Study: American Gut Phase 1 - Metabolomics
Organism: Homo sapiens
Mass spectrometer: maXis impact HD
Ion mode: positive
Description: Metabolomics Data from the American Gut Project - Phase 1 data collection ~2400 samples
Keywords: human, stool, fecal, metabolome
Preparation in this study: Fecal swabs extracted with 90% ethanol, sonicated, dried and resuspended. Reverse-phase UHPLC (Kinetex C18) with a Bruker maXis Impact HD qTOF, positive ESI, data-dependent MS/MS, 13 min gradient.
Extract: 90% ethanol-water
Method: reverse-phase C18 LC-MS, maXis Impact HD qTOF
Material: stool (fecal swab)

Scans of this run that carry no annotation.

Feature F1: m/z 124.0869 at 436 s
above 20% of base peak: 124.0868 | 5-20%: 84.0440

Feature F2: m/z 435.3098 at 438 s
above 20% of base peak: 97.0997, 98.9837, 133.0857, 151.1454, 377.2685, 433.3048 | 5-20%: 89.0578, 112.1201, 113.1323, 128.1517, 242.8440, 248.2087, 318.1363, 378.2531

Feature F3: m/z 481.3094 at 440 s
above 20% of base peak: 133.0858, 283.2624, 284.2663, 481.3063 | 5-20%: 89.0600, 177.1108 | below 5%: 134.0878, 155.0989, 239.2371

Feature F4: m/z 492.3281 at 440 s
above 20% of base peak: 283.2635, 284.2667 | 5-20%: 89.0600, 133.0840, 239.2338, 490.3773 | below 5%: 166.0889, 199.0933, 237.2237, 283.1996, 285.2751, 307.2235

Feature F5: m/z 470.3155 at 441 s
above 20% of base peak: 283.2629 | 5-20%: 109.1007, 239.2358, 284.2654, 285.2634, 333.1888, 467.5337, 470.3117 | below 5%: 77.0389, 81.0699, 83.0880, 89.0589, 123.1207, 240.2526

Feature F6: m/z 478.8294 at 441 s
above 20% of base peak: 283.2624, 284.2659 | 5-20%: 89.0608, 109.1016, 133.0867, 177.1122, 199.1678, 239.2387, 470.3140 | below 5%: 83.0864, 85.1007, 87.0445, 171.1345, 210.1177

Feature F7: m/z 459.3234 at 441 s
above 20% of base peak: 133.0850, 283.2618, 284.2662 | 5-20%: 89.0586, 177.1125, 239.2396 | below 5%: 85.1005, 87.0455, 199.1245, 221.1366

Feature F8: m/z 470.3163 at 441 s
above 20% of base peak: 283.2634 | 5-20%: 133.0837, 137.1345, 239.2357, 284.2681, 351.2063, 423.3596, 467.5407, 470.3132 | below 5%: 89.0591, 109.1006, 177.1090, 330.7397, 467.8247

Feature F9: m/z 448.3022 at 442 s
above 20% of base peak: 89.0594, 239.2395, 283.2675, 284.2654 | 5-20%: 85.1027, 98.9856, 116.0734, 125.1252, 183.1711, 200.1767, 240.2519, 281.1481, 283.2270, 285.2749

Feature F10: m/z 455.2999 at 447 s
above 20% of base peak: 455.3011 | 5-20%: 121.1026, 147.1212, 171.1328, 177.1590, 219.1225, 259.2417, 453.3019, 453.5060 | below 5%: 107.0883, 134.0936, 165.0928, 310.3081, 453.4215

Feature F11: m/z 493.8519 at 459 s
above 20% of base peak: 80.0580, 89.0587, 98.9839, 133.0844, 166.0918, 177.1143, 186.0724, 221.1392, 254.1419, 313.7470, 384.2383, 435.3114, 485.3410, 486.3539

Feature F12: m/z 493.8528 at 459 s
above 20% of base peak: 89.0592, 107.0661, 133.0851, 155.1003, 167.0718, 221.1333, 283.2593, 322.2452, 362.7421, 366.2757, 377.1969, 485.3459, 485.8398, 493.8516

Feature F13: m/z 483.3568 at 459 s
above 20% of base peak: 481.3513 | 5-20%: 89.0601, 177.1125, 373.2299, 480.5641, 481.5486 | below 5%: 99.1173, 165.1701, 188.1105, 202.1238, 313.0940, 479.3412, 481.2899, 481.8170

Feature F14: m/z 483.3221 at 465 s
above 20% of base peak: 481.3503 | 5-20%: 231.0873, 311.2937, 480.5573, 481.2931 | below 5%: 98.9829, 115.0749, 117.0932, 133.0831, 225.1221, 307.2567, 436.9159, 480.3381, 481.5606

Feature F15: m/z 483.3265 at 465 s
above 20% of base peak: 481.3488, 483.3322 | below 5%: 86.0613, 87.0354, 97.0996, 99.0784, 187.1473, 253.2091, 337.3887, 386.9875, 481.5495

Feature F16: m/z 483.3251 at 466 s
above 20% of base peak: 481.3510 | 5-20%: 86.0586, 87.0452, 117.1005, 153.0446, 464.3054, 481.2701 | below 5%: 161.1321, 281.9126, 286.1731, 290.8262, 423.3794, 480.5532, 481.5461

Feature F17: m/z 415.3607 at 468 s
above 20% of base peak: 119.0836, 151.0748, 177.0915 | 5-20%: 91.0612, 123.0850, 175.1463, 176.0795, 188.1021, 191.1044, 192.1110, 219.1489, 311.2823, 397.2552, 413.2878

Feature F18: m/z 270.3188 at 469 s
above 20% of base peak: 97.0970, 211.2324, 230.1420, 253.2088

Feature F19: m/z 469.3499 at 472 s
above 20% of base peak: 466.5348, 467.5382, 469.3483 | 5-20%: 137.1306, 171.1396, 227.2065, 466.4923 | below 5%: 107.0870, 121.1031, 168.0941, 187.0719, 311.2914, 466.3294, 467.3235

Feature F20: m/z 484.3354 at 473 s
above 20% of base peak: 311.2954, 312.3003 | 5-20%: 85.1005, 173.1499, 267.2677, 311.2598, 481.3603, 482.3606 | below 5%: 89.0599, 243.1512, 249.2575, 308.2086, 351.1955, 476.9193

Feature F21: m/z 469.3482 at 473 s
above 20% of base peak: 311.2923, 466.5369, 467.5400, 469.3526 | 5-20%: 89.0582, 111.1142, 127.0739, 267.1848, 406.3116, 451.3758, 452.1076 | below 5%: 163.1469, 327.2257, 467.3369

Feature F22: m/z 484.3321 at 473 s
above 20% of base peak: 311.2940, 312.2974 | 5-20%: 89.0591, 267.2628, 481.3513 | below 5%: 81.0690, 115.1105, 123.1176, 133.0852, 177.1129, 188.1101, 202.1055, 210.1180, 313.3023

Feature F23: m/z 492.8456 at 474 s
above 20% of base peak: 311.2943 | 5-20%: 89.0602, 133.0848, 267.2683, 312.3008, 313.2951 | below 5%: 97.1012, 137.1333, 177.1110, 199.1280, 221.1354, 265.1626, 353.2129, 484.3365

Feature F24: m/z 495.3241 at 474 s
above 20% of base peak: 311.2951, 495.3239 | 5-20%: 89.0602, 133.0851, 177.1128, 312.2984 | below 5%: 85.1018, 87.0421, 175.0922, 267.2667, 313.3039, 464.7864, 492.5507, 493.5488

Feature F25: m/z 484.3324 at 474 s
above 20% of base peak: 311.2944, 312.2979 | 5-20%: 85.1005, 89.0578, 133.0846, 210.1167, 267.2665, 464.4029, 482.3568 | below 5%: 95.0832, 115.1123, 166.0915, 173.1546, 351.2032

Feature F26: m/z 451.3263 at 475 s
above 20% of base peak: 89.0602, 133.0842, 311.2966, 312.2966 | 5-20%: 90.0620, 175.0999, 177.1091, 267.2647, 313.3063, 415.2800 | below 5%: 84.0867, 103.0658, 185.1832, 221.1476

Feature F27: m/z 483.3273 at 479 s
above 20% of base peak: 483.3274 | 5-20%: 89.0579, 105.0684, 115.1094, 275.1996, 301.2726, 481.3677, 481.5550 | below 5%: 161.1280, 234.2275, 287.0545, 387.2762, 390.2162, 466.3636

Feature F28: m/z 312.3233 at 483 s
above 20% of base peak: 310.3057, 312.3237 | 5-20%: 88.0735, 95.0860, 205.1912, 250.8754, 270.2740 | below 5%: 82.0750, 130.1187, 189.1566, 196.9492, 217.7576, 297.1949, 310.1686

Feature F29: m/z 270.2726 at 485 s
above 20% of base peak: 83.0850, 97.1005, 99.1162, 111.1134, 127.1335, 182.0307, 205.1089, 225.1286, 227.2610, 228.2056

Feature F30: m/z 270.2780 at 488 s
above 20% of base peak: 270.2762 | 5-20%: 112.1091, 156.0128, 252.2656 | below 5%: 83.0798, 84.0813, 85.1010, 95.0738, 114.1288, 211.1679, 233.2269

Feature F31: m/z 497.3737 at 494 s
above 20% of base peak: 494.5653, 495.5691 | 5-20%: 133.0869, 166.0882, 188.1006, 254.1440, 267.1557 | below 5%: 81.0697, 97.1000, 235.2040, 472.1302, 491.8981, 494.3451, 494.4891

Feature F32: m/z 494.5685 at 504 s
above 20% of base peak: 494.5641 | 5-20%: 98.9832 | below 5%: 121.0679, 124.0841, 125.1613, 155.0904, 195.1403, 233.1281, 304.2142, 414.4749, 437.1103, 474.4327, 492.3781, 492.5586

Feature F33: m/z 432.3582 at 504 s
above 20% of base peak: 98.9839, 191.1060, 432.3597 | 5-20%: 113.0952, 124.0920, 133.0762, 151.0730, 164.0824, 193.1278, 194.9989, 216.1086, 283.2641, 415.3362, 417.2770

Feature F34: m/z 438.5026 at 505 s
above 20% of base peak: 98.9837, 438.5024 | 5-20%: 97.1006, 161.1017, 191.0329, 232.0876 | below 5%: 89.0542, 116.9955, 162.9032, 200.1993, 379.2157, 436.1792, 436.2123

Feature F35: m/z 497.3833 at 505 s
above 20% of base peak: 494.5681, 495.5681 | 5-20%: 98.9847, 495.3640 | below 5%: 97.1002, 229.0512, 436.7561, 495.4631

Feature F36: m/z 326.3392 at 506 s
above 20% of base peak: 284.2955 | 5-20%: 215.1838, 217.0768, 285.2914 | below 5%: 82.0733, 137.1316, 150.1377, 152.1491, 172.0827, 195.0784, 201.1709, 284.2614, 286.3138, 292.1920

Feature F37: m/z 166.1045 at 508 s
above 20% of base peak: 124.0862, 125.0884, 142.9673 | 5-20%: 109.1057, 149.0685, 150.0653

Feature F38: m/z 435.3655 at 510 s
above 20% of base peak: 98.9844 | 5-20%: 116.9943, 267.1738, 435.3614 | below 5%: 97.1017, 107.0745, 165.1305, 195.1231, 214.9855, 433.3586

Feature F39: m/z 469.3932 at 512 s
above 20% of base peak: 466.5354, 467.3350, 467.5375, 469.3864

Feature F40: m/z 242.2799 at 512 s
above 20% of base peak: 242.2834 | 5-20%: 85.1035 | below 5%: 158.0726, 239.2629

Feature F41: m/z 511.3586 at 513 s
above 20% of base peak: 508.5439, 511.3592 | 5-20%: 508.5981, 509.3055, 509.5486, 509.5831 | below 5%: 99.0825, 108.0849, 117.0903, 227.1891, 283.1895, 434.8375, 509.4783, 509.5157

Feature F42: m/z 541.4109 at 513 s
above 20% of base peak: 541.4106 | 5-20%: 87.0430, 109.1036, 186.1268, 256.2668, 300.2881, 502.9551, 539.4065 | below 5%: 83.0847, 247.1628, 259.1492, 281.3045, 356.0626, 539.5486

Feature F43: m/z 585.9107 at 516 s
above 20% of base peak: 115.0749, 115.1077, 117.0929, 172.1180, 175.1330, 227.2023, 233.1675, 283.2668, 311.3006, 345.3542, 558.0223, 585.9104 | 5-20%: 228.2100, 525.4257

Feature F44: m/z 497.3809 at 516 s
above 20% of base peak: 494.5659, 495.5688, 497.3819 | below 5%: 98.9856

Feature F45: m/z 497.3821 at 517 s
above 20% of base peak: 494.5669, 495.5697, 497.3846 | 5-20%: 98.9847, 317.3296 | below 5%: 125.1335, 155.0135, 161.1252, 225.9021, 321.3233, 377.3477, 494.7620, 495.1909

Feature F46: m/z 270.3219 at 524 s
above 20% of base peak: 83.0872, 85.1013, 111.0821, 141.1651, 148.0457, 230.1407, 268.3034

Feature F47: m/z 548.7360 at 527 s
above 20% of base peak: 117.0909, 171.1378, 175.1329, 233.1752 | 5-20%: 101.0970, 108.0853, 118.0954, 146.1095, 157.1231, 204.1539, 227.1960, 255.2299, 282.2813, 546.4883

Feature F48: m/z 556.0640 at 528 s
above 20% of base peak: 81.0327, 117.0897, 175.1311, 186.1220, 204.1566, 233.1742, 273.1920, 302.2031, 311.2938, 313.2112, 360.2510, 553.4063, 554.4086 | 5-20%: 95.0838

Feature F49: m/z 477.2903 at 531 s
above 20% of base peak: 98.9835 | 5-20%: 116.9937, 253.0405, 267.1707, 268.1731, 365.1668, 435.3581 | below 5%: 99.1211, 99.9878, 192.1074, 283.2640, 419.2438, 421.2206, 422.2571

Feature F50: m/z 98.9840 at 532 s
above 20% of base peak: 98.9840 | 5-20%: 98.0710, 99.0534

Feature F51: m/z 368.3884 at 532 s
above 20% of base peak: 368.3909 | 5-20%: 96.0879, 97.1005, 200.1943, 268.9738, 285.0259, 349.3157 | below 5%: 133.1007, 134.0650, 153.1281, 202.1601, 256.2587, 257.2628, 355.0651

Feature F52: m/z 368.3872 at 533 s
above 20% of base peak: 368.3910 | 5-20%: 83.0337, 121.0974, 133.0858, 144.1350, 147.1215, 157.0998, 183.1878, 201.1225, 229.1910, 245.1800, 247.2459, 350.3285, 353.2487

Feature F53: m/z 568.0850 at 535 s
above 20% of base peak: 117.0905, 175.1331, 233.1737, 282.2782, 299.3037, 310.3102, 565.5676, 566.5733 | 5-20%: 118.0999, 281.2967, 300.3107, 309.3265, 311.3117, 327.3390

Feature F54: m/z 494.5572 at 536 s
above 20% of base peak: 98.9838 | 5-20%: 116.9939, 199.2397, 215.1434, 267.1701, 270.3216, 313.2798, 363.0579, 435.3507, 436.3618, 437.0513, 444.0228, 492.5671 | below 5%: 271.3241

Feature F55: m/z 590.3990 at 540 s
above 20% of base peak: 103.0745, 108.0899, 117.0929, 175.1338, 227.1957, 233.8910, 255.2303, 306.2068, 310.3063, 491.5623, 587.4197, 587.5493, 588.5516, 590.4045

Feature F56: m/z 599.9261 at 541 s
above 20% of base peak: 89.0606, 116.0685, 117.0931, 151.1469, 200.1236, 233.1709, 240.1606, 255.2344, 307.2678, 310.9492, 463.3614, 477.4556, 596.3937, 599.9216

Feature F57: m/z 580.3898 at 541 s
above 20% of base peak: 117.0901, 186.1225, 580.3842 | 5-20%: 175.1326, 215.1444, 233.1769, 255.2289, 282.2753, 296.2628, 324.3187, 371.2336, 372.2378, 438.2845, 535.5164

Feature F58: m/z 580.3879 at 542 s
above 20% of base peak: 117.0890, 580.3922 | 5-20%: 227.2040, 233.1702, 255.2316, 256.2342, 282.2748, 324.2886, 341.3148, 371.2326, 389.2468, 435.3621, 577.3854, 578.3975

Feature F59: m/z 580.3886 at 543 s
above 20% of base peak: 580.3896 | 5-20%: 117.0878, 186.1210, 227.2042, 282.2792, 506.9710, 578.4213 | below 5%: 215.1521, 228.2058, 255.2296, 296.2543, 297.2520, 302.7159, 324.2917

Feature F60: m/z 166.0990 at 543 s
above 20% of base peak: 124.0865, 166.0966 | 5-20%: 83.0612, 84.0622, 107.0486, 125.0855, 126.0792, 138.1040 | below 5%: 84.0419, 124.0562, 148.0849, 149.0684, 150.0633

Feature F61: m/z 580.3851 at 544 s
above 20% of base peak: 580.3835 | 5-20%: 117.0926, 175.1306, 198.9057, 227.1976, 282.2768, 285.8542, 291.9177, 295.2364, 324.2879, 359.2409, 563.4062, 577.8994, 578.4141

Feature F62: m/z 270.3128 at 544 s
above 20% of base peak: 85.1012, 99.1134, 113.1308, 144.0256, 206.2009, 251.2222, 268.7492

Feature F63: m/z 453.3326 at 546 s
above 20% of base peak: 187.0353, 453.3286 | 5-20%: 165.1606, 171.1317, 187.0078, 188.0399, 189.0458, 195.0912, 217.1858, 239.1508, 299.2857, 316.2323, 368.3317, 378.1304

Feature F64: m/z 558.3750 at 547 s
above 20% of base peak: 124.0856 | 5-20%: 87.0448, 125.0973, 163.0439, 173.0679, 203.1205, 224.1195, 240.1531, 277.2115, 312.3017, 411.1871, 501.4133, 515.3235, 556.3767

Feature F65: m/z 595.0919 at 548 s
above 20% of base peak: 87.0450, 101.0947, 117.0903, 157.1014, 175.1319, 186.1250, 233.1766, 244.1637, 310.3083 | 5-20%: 81.0294, 165.0852, 186.9358, 213.1666, 312.3174

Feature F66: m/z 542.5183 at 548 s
above 20% of base peak: 87.0436, 252.2700, 524.5042, 525.5021, 542.5128 | 5-20%: 240.2665, 249.0797, 254.2392, 270.2796, 507.4959, 525.3316, 539.4224, 539.5479, 540.5361

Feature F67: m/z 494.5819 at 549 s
above 20% of base peak: 98.9835, 267.1707, 435.3634, 492.5600 | 5-20%: 108.9089, 116.9936, 130.0984, 133.0659, 187.0341, 240.2751, 255.2267, 267.2375, 436.3570, 453.3251

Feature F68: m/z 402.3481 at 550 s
above 20% of base peak: 137.0605, 177.0889, 402.3494 | 5-20%: 136.0522, 138.0710, 144.0574, 149.0592, 162.1044, 163.0732, 178.0935, 191.1021, 206.1257, 262.1994, 400.3090

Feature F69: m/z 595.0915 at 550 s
above 20% of base peak: 108.0864, 117.0898, 175.1324, 186.1213, 233.1760, 244.1646, 310.3097 | 5-20%: 87.0415, 236.1485, 291.2172, 302.2056, 311.3101, 313.1941, 593.5759

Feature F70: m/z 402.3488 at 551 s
above 20% of base peak: 137.0604, 402.3480 | 5-20%: 121.0563, 131.0298, 136.0534, 177.0582, 177.0888, 178.0944, 221.1460, 277.1860, 399.2632, 400.2743, 400.3061, 400.3781

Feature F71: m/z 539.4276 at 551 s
above 20% of base peak: 282.2797, 537.5407, 539.4306 | 5-20%: 98.9864, 268.2620, 281.2935, 283.2788, 536.5891, 537.5798 | below 5%: 117.0770, 233.1611, 233.8040, 272.1494, 298.2749

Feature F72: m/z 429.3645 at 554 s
above 20% of base peak: 113.1294, 149.1010, 163.1135, 165.0575, 165.0898, 167.0675, 247.1721, 311.2929, 427.3040 | 5-20%: 161.1303, 177.1269, 207.1073, 284.8147, 427.3842

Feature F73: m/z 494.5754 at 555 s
above 20% of base peak: 98.9838, 267.1733, 435.3535, 453.3311 | 5-20%: 133.0834, 187.0468, 199.1614, 206.1083, 245.9982, 262.2006, 269.1816, 283.2613, 457.3445, 492.5547

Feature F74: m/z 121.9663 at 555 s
above 20% of base peak: 121.9665 | 5-20%: 121.0768, 122.1005

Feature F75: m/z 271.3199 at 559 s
above 20% of base peak: 271.3183 | 5-20%: 85.1008, 99.1170, 135.0829, 151.1523, 169.1894, 230.1357, 231.1396, 240.2310, 261.7723, 268.8060

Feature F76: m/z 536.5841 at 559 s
above 20% of base peak: 282.2787, 299.3034, 536.5764 | 5-20%: 101.0722, 102.0724, 121.0959, 133.0832, 267.2104, 281.2997, 284.3026, 285.3057, 533.3879, 534.3330, 534.5937

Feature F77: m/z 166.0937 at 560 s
above 20% of base peak: 124.0871, 166.0972 | 5-20%: 125.0727, 148.0853 | below 5%: 83.0586, 84.0454, 85.0383

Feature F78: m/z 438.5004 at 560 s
above 20% of base peak: 98.9840, 438.5036 | below 5%: 98.9631, 116.9981

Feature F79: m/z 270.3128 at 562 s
above 20% of base peak: 270.3147 | 5-20%: 85.1042 | below 5%: 86.1028, 92.0498, 115.0426, 123.0854, 169.0490, 211.0957, 226.1214, 230.1417, 254.1790

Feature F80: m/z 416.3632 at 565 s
above 20% of base peak: 151.0754, 416.3649 | 5-20%: 150.0652, 152.0807, 153.0811, 191.1056, 205.1220, 414.2961 | below 5%: 119.0870, 163.0766, 165.0899, 175.1464, 177.0904, 219.1358

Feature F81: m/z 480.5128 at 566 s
above 20% of base peak: 480.5166 | 5-20%: 228.2312, 256.2640, 284.2964 | below 5%: 87.0449, 98.9859, 122.1070, 298.3023, 299.3193, 311.1274, 316.3845, 422.3268, 432.3566, 436.3633

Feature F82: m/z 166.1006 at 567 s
above 20% of base peak: 124.0865 | 5-20%: 125.0751, 125.0936 | below 5%: 84.0442, 120.0563, 126.9553

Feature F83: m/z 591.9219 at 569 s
above 20% of base peak: 81.0368, 137.1078, 157.1155, 227.1939, 228.2039, 309.2858, 310.3159, 311.2971, 311.3178, 393.1820, 588.8851, 589.3695, 589.4236, 589.5428

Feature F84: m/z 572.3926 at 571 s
above 20% of base peak: 570.4181, 572.3941 | 5-20%: 167.0769, 177.1603, 338.7522, 569.3056, 569.4644, 569.9283 | below 5%: 89.0574, 117.0905, 157.1217, 179.1337, 289.9384, 301.3126

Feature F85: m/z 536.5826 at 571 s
above 20% of base peak: 536.5775 | 5-20%: 101.0710, 281.2997, 282.2801, 479.3177 | below 5%: 117.1098, 283.2737, 284.2983, 299.3026, 300.3046, 371.1643, 419.2408, 534.5007, 534.5844

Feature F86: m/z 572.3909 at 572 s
above 20% of base peak: 572.3901 | 5-20%: 83.0851, 99.1192, 139.0943, 203.1834, 256.2299, 264.1765, 276.1585, 283.2732, 293.2018, 569.3962, 569.4755, 570.3195, 570.3977

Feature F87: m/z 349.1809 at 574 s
above 20% of base peak: 349.1824 | 5-20%: 273.2541, 311.2192, 347.1386, 347.1681, 347.2497

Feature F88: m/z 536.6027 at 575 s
above 20% of base peak: 100.0725, 101.0716, 102.0769, 184.8895, 256.2662, 281.3036, 282.2812, 283.2785, 284.2964, 311.2991, 354.8148, 379.2812, 534.0270, 534.5601

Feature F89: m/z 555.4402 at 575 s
above 20% of base peak: 124.0882, 311.2899, 312.2985, 553.3464, 555.4325 | 5-20%: 87.0454, 323.2906, 333.2207, 367.2853, 425.2068, 493.3893, 494.5655, 495.5616, 553.8732

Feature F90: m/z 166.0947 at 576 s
above 20% of base peak: 124.0854, 166.0965 | 5-20%: 84.0431, 125.0680, 125.0826, 148.0734 | below 5%: 83.0576, 122.0604, 123.0800, 124.0537, 124.1130, 138.0661, 142.0676

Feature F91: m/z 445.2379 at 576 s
above 20% of base peak: 399.2346, 443.2956, 443.3339, 445.2386 | 5-20%: 138.9974, 165.0919, 440.0750 | below 5%: 166.0952, 283.1437, 301.2172, 302.8260, 356.9304, 357.1913, 369.2302
